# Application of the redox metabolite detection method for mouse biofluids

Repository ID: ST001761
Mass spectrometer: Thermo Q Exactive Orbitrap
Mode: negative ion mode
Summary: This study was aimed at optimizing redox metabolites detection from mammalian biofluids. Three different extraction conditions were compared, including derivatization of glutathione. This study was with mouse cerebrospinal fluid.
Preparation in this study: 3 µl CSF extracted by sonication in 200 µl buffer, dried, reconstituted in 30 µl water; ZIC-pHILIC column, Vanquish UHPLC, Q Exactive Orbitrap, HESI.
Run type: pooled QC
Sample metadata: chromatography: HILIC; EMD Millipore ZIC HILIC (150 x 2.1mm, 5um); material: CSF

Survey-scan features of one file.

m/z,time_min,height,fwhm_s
90.971,15.24,2.5e5,12
89.024,15.26,2.8e5,14
394.965,15.28,6.2e5,3
115.076,15.39,4.5e5,42
91.022,15.41,1.3e6,26
93.035,15.41,2.1e5,23
90.971,15.52,2.5e5,17
100.986,15.69,2.3e5,74
90.971,15.74,2.5e5,8
394.966,15.77,5.7e5,3
101.061,15.79,2.4e5,137
93.035,15.79,2.3e5,32
91.022,15.82,1.3e6,8
143.108,15.82,8.8e5,44
115.076,15.82,4.5e5,18
121.030,15.82,3.5e5,48
90.971,15.82,2.5e5,23
91.022,15.89,1.3e6,6
143.108,16.07,8.8e5,11
89.024,16.07,3.3e5,23
117.019,16.07,2.0e5,133
129.092,16.07,2.0e5,72
91.022,16.09,1.3e6,17
121.030,16.12,3.7e5,72
143.108,16.17,8.3e5,9
90.971,16.24,2.6e5,12
115.076,16.27,4.6e5,21
135.030,16.32,2.6e5,204
110.025,16.32,2.2e5,164
117.019,16.32,2.0e5,110
143.108,16.35,8.8e5,36
93.035,16.35,2.0e5,11
87.045,16.35,1.9e5,128
90.971,16.45,2.4e5,23
100.986,16.52,2.0e5,75
93.035,16.62,2.1e5,169
94.993,16.65,2.9e5,11
89.024,16.70,2.8e5,9
115.076,16.75,4.5e5,21
91.022,16.92,1.3e6,6
94.993,16.92,3.6e5,11
94.981,16.95,1.8e6,80
90.971,16.95,2.4e5,20
143.108,17.05,8.5e5,29
115.076,17.05,4.5e5,12
101.061,17.05,2.3e5,133
91.022,17.07,1.4e6,27
94.993,17.12,3.9e5,8
89.024,17.25,2.9e5,17
394.965,17.28,3.2e6,3
175.025,17.28,8.1e5,6
197.987,17.28,5.1e5,6
153.997,17.28,4.3e5,6
306.986,17.28,3.3e5,3
135.971,17.28,2.7e5,11
364.991,17.28,1.8e5,3
115.076,17.40,4.3e5,8
143.108,17.43,8.2e5,29
94.993,17.43,4.2e5,11
121.030,17.43,3.4e5,29
90.971,17.45,2.3e5,26
91.022,17.55,1.3e6,9
254.919,17.58,1.9e5,204
129.092,17.58,1.8e5,35
328.925,17.63,2.4e5,193
91.022,17.73,1.3e6,17
94.993,17.73,4.0e5,18
115.076,17.75,4.4e5,32
394.966,17.80,2.4e5,6
143.108,17.90,7.6e5,8
89.024,17.90,3.0e5,9
394.965,17.90,2.4e5,6
90.971,17.90,2.3e5,21
172.970,18.00,1.9e5,214
394.965,18.03,1.3e6,3
143.108,18.03,8.3e5,15
175.025,18.03,3.5e5,6
91.022,18.05,1.3e6,11
250.948,18.08,2.7e5,199
121.030,18.13,3.6e5,68
394.966,18.26,1.2e6,3
175.025,18.26,3.2e5,6
115.076,18.28,4.5e5,18
94.993,18.28,4.1e5,11
90.971,18.28,2.1e5,6
143.108,18.36,8.1e5,30
394.966,18.43,4.9e5,3
94.993,18.46,4.5e5,8
90.971,18.48,2.0e5,12
89.024,18.51,3.1e5,15
110.025,18.56,2.0e5,87
115.076,18.58,4.4e5,14
394.965,18.61,4.7e5,3
394.966,18.71,9.5e5,3
89.024,18.71,2.9e5,9
115.076,18.73,4.7e5,5
91.022,18.76,1.4e6,18
143.108,18.76,8.3e5,11
87.045,18.76,1.9e5,32
394.965,18.81,3.3e6,3
175.025,18.81,9.6e5,6
197.987,18.81,5.9e5,6
153.997,18.81,3.7e5,6
135.971,18.81,3.5e5,6
306.985,18.81,2.8e5,3
122.968,18.81,1.9e5,201
143.108,18.93,8.0e5,15
100.986,18.93,2.9e5,80
140.978,18.96,2.0e5,32
394.965,18.99,5.2e5,4
90.971,18.99,1.8e5,53
100.986,19.04,3.1e5,6
115.076,19.06,4.5e5,20
91.022,19.09,1.3e6,12
394.966,19.09,6.3e5,3
94.993,19.09,4.7e5,12
89.024,19.11,3.0e5,6
100.986,19.19,4.0e5,9
394.965,19.21,7.4e5,3
175.025,19.21,4.2e5,6
140.978,19.24,3.0e5,14
394.965,19.34,2.5e5,3
143.108,19.36,7.9e5,26
122.968,19.36,4.6e5,18
117.019,19.41,1.8e5,151
140.978,19.44,4.9e5,6
91.022,19.46,1.3e6,24
115.076,19.46,4.4e5,101
394.966,19.46,2.1e5,3
100.986,19.49,1.1e6,6
94.981,19.51,1.6e6,24
121.029,19.51,3.3e5,29
268.924,19.54,2.1e5,50
394.965,19.58,1.9e6,3
175.025,19.59,1.0e6,6
197.987,19.59,2.6e5,8
135.971,19.59,2.3e5,6
184.968,19.61,2.3e5,50
367.882,19.64,4.9e5,34
228.932,19.66,1.6e6,52
400.868,19.66,1.5e6,39
94.981,19.66,1.4e6,11
334.896,19.66,1.1e6,47
162.960,19.66,9.3e5,51
188.939,19.66,8.5e5,56
294.904,19.66,7.7e5,47
122.968,19.66,7.1e5,6
347.886,19.66,6.2e5,35
440.861,19.66,5.9e5,41
206.950,19.66,5.7e5,56
612.799,19.66,4.9e5,34
546.824,19.66,2.9e5,36
824.729,19.66,2.7e5,33
100.986,19.69,1.3e6,17
140.978,19.69,6.0e5,24
394.966,19.71,1.0e6,3
175.025,19.71,7.6e5,5
94.993,19.74,3.7e5,6
718.765,19.74,1.9e5,33
91.022,19.76,1.3e6,18
122.968,19.76,6.8e5,12
506.832,19.76,3.7e5,41
312.914,19.76,3.4e5,49
94.981,19.81,1.4e6,12
394.965,19.84,4.6e5,4
175.025,19.84,4.0e5,5
143.108,19.87,7.1e5,6
94.993,19.87,3.8e5,8
94.993,19.94,4.2e5,5
121.030,19.97,3.3e5,63
394.966,19.97,1.9e5,3
91.022,20.02,1.3e6,9
89.024,20.04,2.8e5,6
394.966,20.07,5.8e5,3
175.025,20.07,4.3e5,5
135.030,20.14,2.3e5,20
110.025,20.14,2.0e5,110
91.022,20.17,1.2e6,17
94.993,20.37,4.5e5,15
89.024,20.37,3.3e5,6
394.966,20.39,4.7e5,3
143.108,20.44,7.9e5,15
94.993,20.47,4.4e5,6
89.024,20.47,2.9e5,6
94.993,20.54,4.8e5,11
100.986,20.54,2.9e5,18
394.965,20.61,2.9e5,3
175.025,20.62,2.0e5,8
89.024,20.82,2.9e5,14
394.965,20.92,2.5e5,4
